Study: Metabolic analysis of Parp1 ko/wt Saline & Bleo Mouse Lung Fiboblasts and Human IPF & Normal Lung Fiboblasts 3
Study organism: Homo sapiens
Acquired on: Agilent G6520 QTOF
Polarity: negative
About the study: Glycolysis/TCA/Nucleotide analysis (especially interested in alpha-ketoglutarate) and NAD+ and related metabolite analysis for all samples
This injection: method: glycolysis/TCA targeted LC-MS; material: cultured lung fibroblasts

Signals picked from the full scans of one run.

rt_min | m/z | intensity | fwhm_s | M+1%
11.56 | 566.897 | 7.5e2 | 15 | -
11.56 | 242.979 | 7.2e2 | 13 | -
11.57 | 296.927 | 1.6e3 | 89 | -
11.57 | 807.978 | 1.4e3 | 10 | -
11.59 | 420.938 | 3.2e3 | 67 | 14
11.59 | 198.975 | 3.1e3 | 68 | -
11.59 | 256.933 | 2.2e3 | 31 | -
11.59 | 691.978 | 1.7e3 | 88 | -
11.59 | 335.035 | 1.1e3 | 23 | -
11.59 | 967.996 | 1.0e3 | 35 | -
11.59 | 566.984 | 8.1e2 | 6 | -
11.59 | 271.084 | 7.6e2 | 23 | -
11.59 | 866.828 | 7.4e2 | 23 | -
11.59 | 581.041 | 7.3e2 | 18 | -
11.61 | 282.974 | 2.6e3 | 67 | -
11.61 | 285.100 | 2.2e3 | 61 | -
11.61 | 748.921 | 1.4e3 | 19 | -
11.61 | 307.115 | 1.2e3 | 10 | -
11.61 | 854.945 | 1.0e3 | 6 | -
11.61 | 724.899 | 1.0e3 | 32 | -
11.61 | 146.045 | 9.4e2 | 11 | -
11.61 | 700.849 | 7.9e2 | 18 | -
11.61 | 225.078 | 7.1e2 | 13 | -
11.62 | 502.940 | 3.0e3 | 53 | -
11.62 | 666.938 | 2.4e3 | 32 | -
11.62 | 445.985 | 1.3e3 | 53 | -
11.62 | 373.009 | 1.2e3 | 39 | -
11.62 | 750.910 | 1.2e3 | 10 | -
11.62 | 808.869 | 9.2e2 | 13 | -
11.64 | 808.880 | 1.3e3 | 27 | -
11.64 | 227.203 | 7.6e2 | 8 | -
11.66 | 716.032 | 1.2e3 | 17 | -
11.66 | 121.032 | 9.0e2 | 6 | -
11.66 | 890.865 | 8.8e2 | 27 | -
11.66 | 499.035 | 8.2e2 | 28 | -
11.67 | 389.028 | 1.4e3 | 26 | -
11.67 | 983.997 | 1.1e3 | 19 | -
11.69 | 217.003 | 3.4e3 | 55 | -
11.69 | 610.984 | 1.7e3 | 20 | -
11.69 | 504.948 | 1.7e3 | 12 | -
